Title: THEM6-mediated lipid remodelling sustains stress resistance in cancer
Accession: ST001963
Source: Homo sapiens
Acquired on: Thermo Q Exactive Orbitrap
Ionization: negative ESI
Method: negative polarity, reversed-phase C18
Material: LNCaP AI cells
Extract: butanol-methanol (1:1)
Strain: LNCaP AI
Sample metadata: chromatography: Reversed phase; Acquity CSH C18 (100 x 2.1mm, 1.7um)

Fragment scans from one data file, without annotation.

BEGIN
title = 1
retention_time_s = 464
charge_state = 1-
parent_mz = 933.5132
#m/z (Th)	norm. int. [%]
92.971	6
96.960	46
97.887	6
174.168	6
223.002	9
241.013	24
253.218	39
283.264	38
526.552	8
835.540	100
END

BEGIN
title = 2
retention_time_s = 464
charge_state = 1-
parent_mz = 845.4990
#m/z (Th)	norm. int. [%]
96.960	10
112.986	3
152.996	6
171.007	1
255.234	38
281.249	100
282.253	3
483.272	3
747.521	46
748.529	5
END

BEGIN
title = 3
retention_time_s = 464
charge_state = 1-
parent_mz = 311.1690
#m/z (Th)	norm. int. [%]
98.002	1
115.153	1
183.013	3
311.169	100
END

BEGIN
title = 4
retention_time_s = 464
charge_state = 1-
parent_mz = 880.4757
#m/z (Th)	norm. int. [%]
78.959	32
96.970	59
152.996	93
255.232	100
281.249	26
391.226	28
391.893	22
673.482	63
782.501	68
877.094	16
END

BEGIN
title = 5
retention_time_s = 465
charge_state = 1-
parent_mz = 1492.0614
#m/z (Th)	norm. int. [%]
152.996	27
154.873	19
255.234	75
281.248	25
391.227	36
409.238	31
463.298	19
673.483	100
760.518	72
1011.796	21
END

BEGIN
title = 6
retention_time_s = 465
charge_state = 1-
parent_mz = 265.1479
#m/z (Th)	norm. int. [%]
62.975	1
70.092	1
96.960	27
154.803	1
210.815	1
216.161	1
249.720	1
265.148	100
END

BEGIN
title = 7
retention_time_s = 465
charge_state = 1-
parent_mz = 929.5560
#m/z (Th)	norm. int. [%]
78.959	60
96.970	50
152.996	44
171.006	100
261.709	9
281.249	21
283.264	60
469.830	10
701.515	14
929.557	10
END

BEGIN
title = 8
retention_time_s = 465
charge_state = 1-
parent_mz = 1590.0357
#m/z (Th)	norm. int. [%]
255.232	23
281.251	20
301.630	21
391.222	20
397.453	21
673.485	100
760.505	28
901.422	28
1072.620	27
1478.468	28
END

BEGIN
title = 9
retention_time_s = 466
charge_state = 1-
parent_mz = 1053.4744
#m/z (Th)	norm. int. [%]
96.992	26
502.745	23
728.621	26
835.536	100
END

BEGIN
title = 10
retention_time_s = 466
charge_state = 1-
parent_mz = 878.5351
#m/z (Th)	norm. int. [%]
78.959	28
96.970	100
119.000	2
128.828	3
151.031	2
307.380	3
380.460	2
541.748	3
593.591	3
END

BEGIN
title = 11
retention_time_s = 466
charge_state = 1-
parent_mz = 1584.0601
#m/z (Th)	norm. int. [%]
241.013	10
253.217	18
283.264	6
383.206	5
460.833	6
510.002	6
543.396	6
636.260	6
835.539	100
976.019	6
END

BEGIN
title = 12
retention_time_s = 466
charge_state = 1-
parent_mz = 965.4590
#m/z (Th)	norm. int. [%]
90.059	2
152.996	10
255.233	41
281.249	100
391.224	3
545.860	3
718.523	3
747.522	87
748.526	5
867.485	14
END

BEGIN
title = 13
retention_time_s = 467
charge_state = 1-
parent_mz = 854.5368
#m/z (Th)	norm. int. [%]
78.959	24
96.970	100
281.248	2
413.441	1
844.914	1
END

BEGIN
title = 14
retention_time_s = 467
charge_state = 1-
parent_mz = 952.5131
#m/z (Th)	norm. int. [%]
70.068	1
78.959	27
81.037	1
96.970	100
176.936	14
194.946	12
306.695	2
503.922	2
611.138	2
854.543	2
END

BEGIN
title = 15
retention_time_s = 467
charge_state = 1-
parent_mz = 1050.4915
#m/z (Th)	norm. int. [%]
78.959	36
96.970	100
166.880	2
176.936	25
180.965	2
194.947	22
313.007	2
323.088	2
544.493	3
854.534	13
END

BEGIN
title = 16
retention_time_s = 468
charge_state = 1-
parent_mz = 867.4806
#m/z (Th)	norm. int. [%]
152.996	5
191.860	3
199.901	4
255.234	36
281.249	100
400.937	5
590.557	4
720.772	4
747.520	48
END

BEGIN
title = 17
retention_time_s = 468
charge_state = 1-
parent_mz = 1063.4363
#m/z (Th)	norm. int. [%]
79.067	9
240.236	9
255.233	42
281.250	85
322.830	9
480.981	10
596.325	10
747.519	100
867.472	18
969.571	12
END

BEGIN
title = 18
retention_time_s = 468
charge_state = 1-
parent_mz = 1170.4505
#m/z (Th)	norm. int. [%]
96.969	33
176.935	5
198.918	63
216.929	100
314.907	14
431.849	4
851.453	5
865.311	4
884.022	5
936.927	5
END

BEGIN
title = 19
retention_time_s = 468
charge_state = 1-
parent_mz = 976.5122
#m/z (Th)	norm. int. [%]
78.959	34
96.970	100
141.065	5
176.936	12
194.947	7
198.918	6
203.794	5
430.983	6
547.181	7
881.596	6
END

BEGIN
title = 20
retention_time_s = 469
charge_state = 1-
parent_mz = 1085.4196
#m/z (Th)	norm. int. [%]
149.088	14
205.781	13
255.234	30
279.110	14
281.249	69
371.174	14
468.419	15
747.523	100
END

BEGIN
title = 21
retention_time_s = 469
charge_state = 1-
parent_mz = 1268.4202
#m/z (Th)	norm. int. [%]
96.970	20
111.135	6
198.918	35
216.929	100
286.189	6
314.906	7
544.929	6
752.184	7
END

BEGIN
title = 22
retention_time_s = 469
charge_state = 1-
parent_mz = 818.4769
#m/z (Th)	norm. int. [%]
78.094	20
114.876	18
301.218	100
322.023	21
436.287	32
456.663	24
END

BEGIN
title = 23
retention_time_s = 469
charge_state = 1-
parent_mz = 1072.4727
#m/z (Th)	norm. int. [%]
78.959	20
96.970	38
146.998	4
176.936	4
198.918	75
216.929	100
288.159	4
519.884	4
1048.099	4
END

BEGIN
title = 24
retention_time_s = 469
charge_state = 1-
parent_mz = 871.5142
#m/z (Th)	norm. int. [%]
85.904	1
96.960	5
152.996	3
281.249	100
282.251	4
331.264	2
596.235	1
773.536	34
774.549	2
808.737	2
END

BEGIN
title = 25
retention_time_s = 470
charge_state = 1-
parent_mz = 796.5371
#m/z (Th)	norm. int. [%]
78.959	30
96.961	14
96.970	100
END

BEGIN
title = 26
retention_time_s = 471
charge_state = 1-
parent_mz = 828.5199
#m/z (Th)	norm. int. [%]
78.959	30
96.970	100
253.218	2
255.233	2
END

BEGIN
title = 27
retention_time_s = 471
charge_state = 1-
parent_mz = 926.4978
#m/z (Th)	norm. int. [%]
78.959	24
96.970	100
176.936	17
194.947	13
828.519	3
END

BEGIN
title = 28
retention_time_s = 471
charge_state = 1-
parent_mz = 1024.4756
#m/z (Th)	norm. int. [%]
78.959	27
96.970	100
176.936	23
194.947	23
253.218	2
325.184	1
716.530	1
828.519	11
853.824	1
986.151	1
END

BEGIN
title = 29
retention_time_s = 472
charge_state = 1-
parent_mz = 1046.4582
#m/z (Th)	norm. int. [%]
78.959	22
96.970	45
176.937	9
177.924	3
194.948	3
198.918	65
216.929	100
288.204	3
314.908	4
380.059	3
END

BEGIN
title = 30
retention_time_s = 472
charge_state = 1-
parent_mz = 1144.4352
#m/z (Th)	norm. int. [%]
96.970	38
176.936	11
194.947	6
198.918	63
216.929	100
314.905	17
605.657	3
643.726	3
656.712	2
887.504	3
END

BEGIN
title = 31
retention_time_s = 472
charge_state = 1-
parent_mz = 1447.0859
#m/z (Th)	norm. int. [%]
158.021	6
255.234	36
281.249	100
282.252	38
315.123	6
538.961	7
747.518	54
748.524	48
775.631	7
1077.171	7
END

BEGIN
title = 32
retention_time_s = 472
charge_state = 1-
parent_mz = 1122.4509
#m/z (Th)	norm. int. [%]
78.959	42
96.970	100
176.936	28
181.816	5
182.919	5
194.947	52
198.918	5
644.497	6
828.518	28
END

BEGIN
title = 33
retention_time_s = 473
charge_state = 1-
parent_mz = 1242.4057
#m/z (Th)	norm. int. [%]
96.970	22
109.115	5
198.918	36
216.929	100
268.044	4
314.905	19
370.395	5
401.666	4
534.407	6
1013.910	5
END

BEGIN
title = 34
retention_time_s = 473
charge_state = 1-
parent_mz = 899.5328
#m/z (Th)	norm. int. [%]
78.959	25
96.970	100
152.996	5
176.936	5
241.012	21
283.266	7
295.264	13
305.250	19
689.555	11
801.558	18
END

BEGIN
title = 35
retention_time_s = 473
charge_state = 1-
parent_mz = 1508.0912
#m/z (Th)	norm. int. [%]
215.707	6
253.218	100
255.234	27
581.467	7
716.529	55
778.718	6
1113.231	6
1216.159	7
1275.607	8
1467.866	7
END

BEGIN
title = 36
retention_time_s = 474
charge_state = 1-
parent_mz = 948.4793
#m/z (Th)	norm. int. [%]
78.959	36
96.970	82
140.964	7
198.918	100
216.929	58
434.397	5
END

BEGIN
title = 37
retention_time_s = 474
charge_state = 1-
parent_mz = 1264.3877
#m/z (Th)	norm. int. [%]
158.906	9
198.919	14
216.929	48
300.866	100
318.878	85
336.888	95
932.371	10
932.563	10
1193.496	10
1231.581	11
END

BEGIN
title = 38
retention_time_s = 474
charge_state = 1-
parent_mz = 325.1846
#m/z (Th)	norm. int. [%]
90.877	1
96.951	1
99.903	1
102.962	1
183.013	1
221.835	1
325.185	100
END

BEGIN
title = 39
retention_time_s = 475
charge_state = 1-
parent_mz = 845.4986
#m/z (Th)	norm. int. [%]
96.960	7
152.996	10
241.012	14
253.217	9
255.234	34
281.249	100
305.250	38
377.247	23
539.300	7
747.522	51
END

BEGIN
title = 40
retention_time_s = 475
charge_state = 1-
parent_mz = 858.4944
#m/z (Th)	norm. int. [%]
78.959	15
96.960	12
152.996	68
253.218	21
283.264	100
419.257	55
427.166	10
437.269	12
673.484	54
760.515	16
END

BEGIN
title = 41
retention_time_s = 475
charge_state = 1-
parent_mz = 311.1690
#m/z (Th)	norm. int. [%]
61.086	1
65.046	1
78.937	1
183.012	2
311.169	100
END

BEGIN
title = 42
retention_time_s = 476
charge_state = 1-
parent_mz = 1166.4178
#m/z (Th)	norm. int. [%]
96.969	15
198.920	16
216.929	48
300.867	71
318.876	100
336.888	28
434.843	15
502.123	15
650.801	15
1068.694	17
END

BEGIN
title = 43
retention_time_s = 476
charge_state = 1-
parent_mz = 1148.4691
#m/z (Th)	norm. int. [%]
96.970	100
144.812	6
176.936	24
194.946	40
199.959	6
428.117	7
478.369	8
600.063	6
854.530	27
860.697	8
END

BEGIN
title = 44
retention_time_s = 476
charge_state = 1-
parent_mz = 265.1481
#m/z (Th)	norm. int. [%]
60.557	1
93.723	1
96.960	29
265.148	100
END

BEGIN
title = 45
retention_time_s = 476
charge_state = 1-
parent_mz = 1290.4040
#m/z (Th)	norm. int. [%]
96.970	18
147.195	8
198.919	16
216.929	38
300.866	88
301.760	9
318.877	100
336.889	76
542.949	9
753.167	10
END

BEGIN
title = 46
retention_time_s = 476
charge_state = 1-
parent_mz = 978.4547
#m/z (Th)	norm. int. [%]
78.959	20
96.970	100
105.142	18
154.806	18
256.319	17
283.264	32
473.755	21
554.700	17
673.482	34
782.502	35
END

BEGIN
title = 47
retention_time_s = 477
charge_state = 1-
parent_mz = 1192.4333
#m/z (Th)	norm. int. [%]
88.971	11
96.970	16
160.091	10
198.917	26
216.928	68
217.120	11
300.866	100
318.879	92
336.888	51
END

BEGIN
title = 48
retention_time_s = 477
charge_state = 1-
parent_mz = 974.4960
#m/z (Th)	norm. int. [%]
78.959	37
96.970	97
150.862	7
198.918	100
216.929	74
284.854	8
368.662	7
681.536	9
END

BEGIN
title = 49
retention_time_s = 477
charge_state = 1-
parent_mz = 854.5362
#m/z (Th)	norm. int. [%]
78.959	28
96.970	100
253.219	1
281.249	1
END

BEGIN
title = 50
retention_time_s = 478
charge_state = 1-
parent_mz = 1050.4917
#m/z (Th)	norm. int. [%]
78.959	34
96.970	100
176.936	24
194.947	22
312.011	1
479.545	1
558.193	1
854.538	16
921.753	1
982.277	1
END

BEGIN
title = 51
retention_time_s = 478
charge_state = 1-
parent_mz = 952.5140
#m/z (Th)	norm. int. [%]
78.959	26
96.970	100
176.936	19
194.947	11
253.218	2
854.539	4
END

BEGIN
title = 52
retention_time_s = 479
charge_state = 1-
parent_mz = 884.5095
#m/z (Th)	norm. int. [%]
78.959	16
96.960	13
152.996	78
279.233	17
281.248	12
283.265	96
419.257	21
516.953	12
699.497	100
786.533	56
END

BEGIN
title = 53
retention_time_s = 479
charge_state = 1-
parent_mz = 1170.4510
#m/z (Th)	norm. int. [%]
96.970	32
176.936	7
194.946	2
198.918	46
216.929	100
296.894	3
314.906	11
393.906	2
535.098	2
654.089	2
END

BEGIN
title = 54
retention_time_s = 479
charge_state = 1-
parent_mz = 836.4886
#m/z (Th)	norm. int. [%]
78.959	6
140.012	4
152.996	7
255.233	48
259.243	6
283.265	10
303.233	100
304.236	2
452.279	8
738.512	27
END

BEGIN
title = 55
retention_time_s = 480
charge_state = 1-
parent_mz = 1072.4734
#m/z (Th)	norm. int. [%]
78.084	3
78.959	24
96.970	55
127.876	3
169.980	3
176.936	6
198.918	70
216.929	100
286.084	3
314.905	7
END

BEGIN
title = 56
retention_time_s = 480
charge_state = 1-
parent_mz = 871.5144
#m/z (Th)	norm. int. [%]
96.960	10
112.985	4
152.996	4
241.012	6
255.232	3
281.249	100
305.248	23
307.266	13
403.263	17
773.537	54
END

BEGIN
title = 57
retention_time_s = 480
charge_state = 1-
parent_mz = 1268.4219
#m/z (Th)	norm. int. [%]
96.970	21
176.937	8
194.947	5
197.046	5
198.918	42
198.988	5
216.929	100
314.906	20
833.265	7
944.601	5
END

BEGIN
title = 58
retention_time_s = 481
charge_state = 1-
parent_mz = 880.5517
#m/z (Th)	norm. int. [%]
66.083	2
68.048	2
78.959	29
96.970	100
771.614	3
809.710	3
END

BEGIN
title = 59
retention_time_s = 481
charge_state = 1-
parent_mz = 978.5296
#m/z (Th)	norm. int. [%]
77.077	3
78.959	31
96.970	100
176.936	20
194.946	8
259.123	3
403.313	3
708.314	4
772.549	4
END

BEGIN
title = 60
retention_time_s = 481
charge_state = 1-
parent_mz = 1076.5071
#m/z (Th)	norm. int. [%]
78.959	39
96.970	100
110.091	3
160.173	4
176.937	19
194.947	21
303.235	6
710.137	4
711.308	4
880.562	5
END

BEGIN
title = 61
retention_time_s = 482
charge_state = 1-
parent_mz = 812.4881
#m/z (Th)	norm. int. [%]
78.959	10
96.970	6
152.996	21
253.218	73
281.249	100
307.265	17
309.280	8
417.241	6
714.511	22
725.516	12
END

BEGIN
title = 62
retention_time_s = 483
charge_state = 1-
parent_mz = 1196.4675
#m/z (Th)	norm. int. [%]
96.970	26
176.936	6
198.918	51
216.928	100
292.922	6
314.907	6
498.914	6
935.923	5
1032.779	6
1131.935	5
END

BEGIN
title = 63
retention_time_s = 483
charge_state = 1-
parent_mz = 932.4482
#m/z (Th)	norm. int. [%]
96.970	13
146.908	6
198.918	10
216.929	7
253.218	100
281.249	100
714.507	53
799.161	7
829.351	7
834.477	26
END

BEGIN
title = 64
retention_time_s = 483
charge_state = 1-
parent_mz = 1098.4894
#m/z (Th)	norm. int. [%]
78.959	30
96.970	53
198.919	75
216.929	100
289.332	7
410.055	8
620.645	7
746.033	7
END

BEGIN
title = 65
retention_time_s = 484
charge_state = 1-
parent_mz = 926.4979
#m/z (Th)	norm. int. [%]
70.995	4
78.959	16
86.904	4
95.070	4
96.970	100
176.937	19
194.946	17
606.815	4
609.266	5
782.175	5
END

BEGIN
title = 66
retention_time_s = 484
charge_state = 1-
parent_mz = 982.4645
#m/z (Th)	norm. int. [%]
78.959	8
96.970	35
137.940	8
281.249	46
303.233	100
478.296	11
764.525	58
797.393	8
837.824	8
884.488	11
END

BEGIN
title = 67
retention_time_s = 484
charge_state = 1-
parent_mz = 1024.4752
#m/z (Th)	norm. int. [%]
78.959	33
96.970	100
176.936	31
194.947	14
196.915	9
564.518	8
608.986	8
610.333	8
730.992	12
738.540	10
END

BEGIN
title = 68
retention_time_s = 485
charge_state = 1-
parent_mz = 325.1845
#m/z (Th)	norm. int. [%]
50.007	1
53.032	1
112.073	1
129.968	1
160.844	1
183.012	2
325.185	100
END

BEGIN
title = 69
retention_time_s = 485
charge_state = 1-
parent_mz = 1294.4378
#m/z (Th)	norm. int. [%]
96.969	25
198.919	34
216.929	100
300.991	18
333.026	18
687.537	21
749.929	21
846.623	19
886.198	22
1064.637	20
END

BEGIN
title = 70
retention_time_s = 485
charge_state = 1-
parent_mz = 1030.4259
#m/z (Th)	norm. int. [%]
96.970	37
157.118	25
203.100	25
216.929	86
253.219	41
281.249	96
289.856	27
398.206	24
714.505	32
834.471	100
END

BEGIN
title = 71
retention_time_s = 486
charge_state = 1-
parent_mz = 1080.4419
#m/z (Th)	norm. int. [%]
78.959	14
96.970	21
198.919	47
216.928	44
281.249	21
303.234	100
764.528	65
796.988	12
862.555	40
884.489	80
END

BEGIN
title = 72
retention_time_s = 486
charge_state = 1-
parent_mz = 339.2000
#m/z (Th)	norm. int. [%]
52.949	2
274.757	3
339.200	100
END

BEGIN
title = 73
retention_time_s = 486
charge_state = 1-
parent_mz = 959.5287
#m/z (Th)	norm. int. [%]
72.989	20
96.960	36
128.944	23
241.012	26
279.233	30
283.264	41
321.858	23
494.442	21
701.364	25
861.551	100
END

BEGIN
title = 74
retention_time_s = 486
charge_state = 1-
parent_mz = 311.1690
#m/z (Th)	norm. int. [%]
64.065	1
114.044	1
126.092	1
183.013	3
269.292	1
311.169	100
END

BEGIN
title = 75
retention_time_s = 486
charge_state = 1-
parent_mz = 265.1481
#m/z (Th)	norm. int. [%]
96.960	25
163.959	1
265.148	100
END

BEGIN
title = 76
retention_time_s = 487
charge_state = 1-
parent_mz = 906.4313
#m/z (Th)	norm. int. [%]
78.959	8
96.970	36
198.918	13
216.929	9
253.218	100
255.233	15
688.495	42
726.380	10
808.449	12
868.678	9
END

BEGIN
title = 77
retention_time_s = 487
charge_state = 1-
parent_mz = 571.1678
#m/z (Th)	norm. int. [%]
77.897	3
78.959	4
111.891	2
184.908	3
217.208	3
386.254	3
473.190	100
474.194	4
END

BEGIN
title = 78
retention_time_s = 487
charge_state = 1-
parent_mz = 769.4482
#m/z (Th)	norm. int. [%]
78.959	28
152.996	35
161.841	18
198.815	17
223.016	16
253.217	67
279.232	25
281.249	100
446.826	20
671.476	29
END

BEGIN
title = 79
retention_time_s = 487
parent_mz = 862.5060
#m/z (Th)	norm. int. [%]
78.959	10
152.996	14
241.012	29
279.233	37
280.237	23
281.249	55
283.265	37
284.268	21
303.234	100
764.527	28
END

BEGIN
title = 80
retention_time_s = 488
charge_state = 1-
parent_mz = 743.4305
#m/z (Th)	norm. int. [%]
78.959	25
152.996	100
253.219	79
255.234	87
279.233	29
281.249	30
375.230	29
391.228	23
596.286	23
645.452	66
END

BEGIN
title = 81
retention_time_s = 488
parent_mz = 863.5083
#m/z (Th)	norm. int. [%]
241.013	38
279.234	27
280.236	26
281.249	70
282.254	31
283.265	48
284.268	32
303.234	100
304.237	73
765.532	49
END

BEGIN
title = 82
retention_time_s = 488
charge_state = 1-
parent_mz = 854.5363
#m/z (Th)	norm. int. [%]
78.959	28
96.970	100
279.232	3
281.251	2
END

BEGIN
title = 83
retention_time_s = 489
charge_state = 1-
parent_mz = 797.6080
#m/z (Th)	norm. int. [%]
78.958	1
168.044	3
224.070	1
241.218	42
288.293	100
289.296	4
466.292	5
737.588	18
END

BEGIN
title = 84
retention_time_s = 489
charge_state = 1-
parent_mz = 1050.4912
#m/z (Th)	norm. int. [%]
78.959	35
96.970	100
176.936	21
194.947	26
570.759	2
700.116	2
854.534	12
END

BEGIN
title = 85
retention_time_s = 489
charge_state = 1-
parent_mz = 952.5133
#m/z (Th)	norm. int. [%]
74.101	1
78.959	27
96.970	100
176.936	19
194.947	11
265.234	2
384.442	1
409.972	1
494.769	1
854.536	2
END

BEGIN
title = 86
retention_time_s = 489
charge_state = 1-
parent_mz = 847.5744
#m/z (Th)	norm. int. [%]
78.959	5
223.003	4
241.012	31
281.249	90
307.265	7
403.262	55
542.787	5
685.231	5
724.454	5
847.577	100
END

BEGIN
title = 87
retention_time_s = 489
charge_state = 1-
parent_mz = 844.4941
#m/z (Th)	norm. int. [%]
78.959	7
96.970	21
140.013	4
229.196	6
283.244	45
327.234	100
418.277	5
436.284	39
499.205	4
746.515	47
END

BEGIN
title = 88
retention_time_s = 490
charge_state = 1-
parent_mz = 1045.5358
#m/z (Th)	norm. int. [%]
78.959	30
96.970	100
176.936	27
194.947	25
230.188	5
268.088	5
546.150	5
570.564	5
737.591	7
926.393	5
END

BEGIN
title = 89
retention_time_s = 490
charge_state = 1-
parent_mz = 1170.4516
#m/z (Th)	norm. int. [%]
96.969	35
176.937	7
198.918	57
216.929	100
314.905	6
342.884	5
373.817	5
507.333	5
538.610	5
1123.706	5
END

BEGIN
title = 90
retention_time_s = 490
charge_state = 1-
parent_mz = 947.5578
#m/z (Th)	norm. int. [%]
71.898	2
78.959	23
96.970	100
176.936	17
194.947	5
216.905	3
257.193	3
513.325	3
END

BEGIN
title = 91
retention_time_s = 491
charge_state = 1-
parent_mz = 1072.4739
#m/z (Th)	norm. int. [%]
78.959	18
96.970	63
147.912	7
173.136	8
198.918	82
216.928	100
276.190	8
326.845	8
END

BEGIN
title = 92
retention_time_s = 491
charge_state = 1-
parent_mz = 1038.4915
#m/z (Th)	norm. int. [%]
78.959	28
84.088	4
96.970	100
176.936	24
194.947	26
226.173	5
543.539	6
609.146	6
612.693	6
END

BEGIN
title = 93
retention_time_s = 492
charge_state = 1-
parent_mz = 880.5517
#m/z (Th)	norm. int. [%]
78.959	28
92.063	1
96.970	100
135.062	1
200.012	1
369.051	1
378.686	1
395.154	1
541.866	1
END

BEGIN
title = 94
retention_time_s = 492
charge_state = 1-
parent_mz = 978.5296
#m/z (Th)	norm. int. [%]
78.959	29
96.970	100
176.936	20
194.947	9
203.883	2
210.887	2
299.921	2
317.005	2
353.023	2
375.965	2
END

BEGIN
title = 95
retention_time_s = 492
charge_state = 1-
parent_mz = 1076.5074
#m/z (Th)	norm. int. [%]
78.959	28
96.970	100
101.951	2
121.027	3
128.062	2
176.935	24
194.947	25
270.180	3
407.884	3
880.552	14
END

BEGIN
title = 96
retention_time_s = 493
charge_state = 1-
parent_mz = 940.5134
#m/z (Th)	norm. int. [%]
78.959	22
96.970	100
176.936	16
194.947	14
690.847	3
775.716	3
897.593	3
END

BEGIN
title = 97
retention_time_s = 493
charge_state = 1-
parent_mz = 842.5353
#m/z (Th)	norm. int. [%]
63.024	2
63.028	2
63.891	2
78.959	33
96.970	100
325.204	2
798.710	2
END

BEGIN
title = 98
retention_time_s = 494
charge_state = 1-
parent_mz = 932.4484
#m/z (Th)	norm. int. [%]
96.969	65
152.996	14
216.927	12
253.218	100
255.233	11
279.234	65
281.249	46
681.973	11
714.514	56
834.481	45
END

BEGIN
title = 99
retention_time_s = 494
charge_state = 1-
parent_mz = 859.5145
#m/z (Th)	norm. int. [%]
96.960	17
152.996	17
171.006	4
249.302	3
255.233	42
269.249	30
281.249	79
295.265	100
391.225	4
761.538	91
END

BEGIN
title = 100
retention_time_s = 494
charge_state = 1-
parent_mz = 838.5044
#m/z (Th)	norm. int. [%]
78.959	7
96.970	5
152.996	11
279.233	100
281.249	43
307.265	3
309.282	12
445.272	3
740.525	23
751.533	8
END

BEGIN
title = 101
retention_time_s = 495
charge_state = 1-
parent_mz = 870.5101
#m/z (Th)	norm. int. [%]
96.970	12
165.132	7
283.244	58
327.234	100
350.113	8
462.298	16
772.528	65
END

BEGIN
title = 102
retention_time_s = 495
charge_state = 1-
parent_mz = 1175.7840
#m/z (Th)	norm. int. [%]
83.014	30
96.969	10
205.160	47
389.234	9
521.274	64
739.441	47
957.622	57
969.611	13
1042.969	8
1175.788	100
END

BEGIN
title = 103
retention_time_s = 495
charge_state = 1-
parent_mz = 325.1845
#m/z (Th)	norm. int. [%]
70.979	1
155.124	1
183.013	1
325.185	100
END

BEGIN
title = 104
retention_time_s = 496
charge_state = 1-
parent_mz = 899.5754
#m/z (Th)	norm. int. [%]
96.960	40
152.996	12
241.012	25
281.249	100
283.263	37
309.281	97
317.250	45
408.161	8
801.568	59
899.572	42
END

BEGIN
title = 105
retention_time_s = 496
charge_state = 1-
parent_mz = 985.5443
#m/z (Th)	norm. int. [%]
78.958	4
96.960	28
152.996	12
241.012	29
283.265	35
305.249	44
419.257	19
581.311	5
636.025	4
887.569	100
END

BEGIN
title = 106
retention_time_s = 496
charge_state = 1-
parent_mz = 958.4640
#m/z (Th)	norm. int. [%]
78.959	7
96.970	32
168.067	6
279.233	100
281.249	52
307.263	7
740.529	58
860.492	23
END

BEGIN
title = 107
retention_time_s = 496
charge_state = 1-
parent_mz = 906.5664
#m/z (Th)	norm. int. [%]
78.959	33
84.839	4
91.316	11
96.970	100
126.292	4
271.528	4
787.465	5
END

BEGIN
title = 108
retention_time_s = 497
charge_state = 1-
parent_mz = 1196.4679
#m/z (Th)	norm. int. [%]
96.970	21
145.817	13
167.798	13
173.066	12
198.918	60
216.928	100
366.895	12
808.160	14
1142.658	16
END

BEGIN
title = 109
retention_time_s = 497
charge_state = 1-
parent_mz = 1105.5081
#m/z (Th)	norm. int. [%]
152.997	3
223.002	2
241.012	15
283.265	17
305.249	25
419.258	7
581.312	9
887.570	100
888.574	2
1028.083	1
END

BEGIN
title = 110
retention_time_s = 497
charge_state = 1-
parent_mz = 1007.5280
#m/z (Th)	norm. int. [%]
78.959	7
152.996	11
223.002	3
241.012	28
283.265	37
305.249	41
419.257	10
581.313	9
887.571	100
888.576	3
END

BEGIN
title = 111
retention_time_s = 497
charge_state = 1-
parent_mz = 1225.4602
#m/z (Th)	norm. int. [%]
152.997	4
165.190	4
173.102	4
203.210	4
241.012	17
283.265	15
305.249	22
419.259	8
864.884	5
887.573	100
END

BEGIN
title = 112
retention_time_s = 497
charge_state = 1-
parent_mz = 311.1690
#m/z (Th)	norm. int. [%]
98.015	1
128.914	1
149.098	1
183.013	5
204.838	1
239.075	1
311.169	100
END

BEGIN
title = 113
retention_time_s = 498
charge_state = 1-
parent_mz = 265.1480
#m/z (Th)	norm. int. [%]
96.960	29
142.131	1
245.176	1
265.148	100
END

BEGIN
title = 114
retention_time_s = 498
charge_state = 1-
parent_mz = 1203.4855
#m/z (Th)	norm. int. [%]
241.012	5
283.265	16
305.249	19
443.776	4
581.310	4
704.351	4
807.960	4
887.570	100
888.578	4
1105.456	4
END

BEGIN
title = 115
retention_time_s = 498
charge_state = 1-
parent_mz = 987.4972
#m/z (Th)	norm. int. [%]
96.960	23
241.012	30
283.265	46
284.268	23
305.249	32
306.250	12
888.572	26
889.578	100
969.484	13
987.495	56
END

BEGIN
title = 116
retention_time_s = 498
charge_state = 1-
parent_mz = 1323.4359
#m/z (Th)	norm. int. [%]
221.824	4
235.127	4
241.012	8
283.264	6
289.788	5
305.249	7
380.279	5
887.569	100
END

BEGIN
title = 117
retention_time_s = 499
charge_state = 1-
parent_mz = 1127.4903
#m/z (Th)	norm. int. [%]
241.012	26
276.741	6
283.265	30
295.299	5
305.249	29
320.753	5
419.261	6
483.120	5
596.499	5
887.571	100
END

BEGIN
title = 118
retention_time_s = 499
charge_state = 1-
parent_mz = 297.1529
#m/z (Th)	norm. int. [%]
162.819	2
176.936	17
183.014	3
229.179	3
297.154	100
END
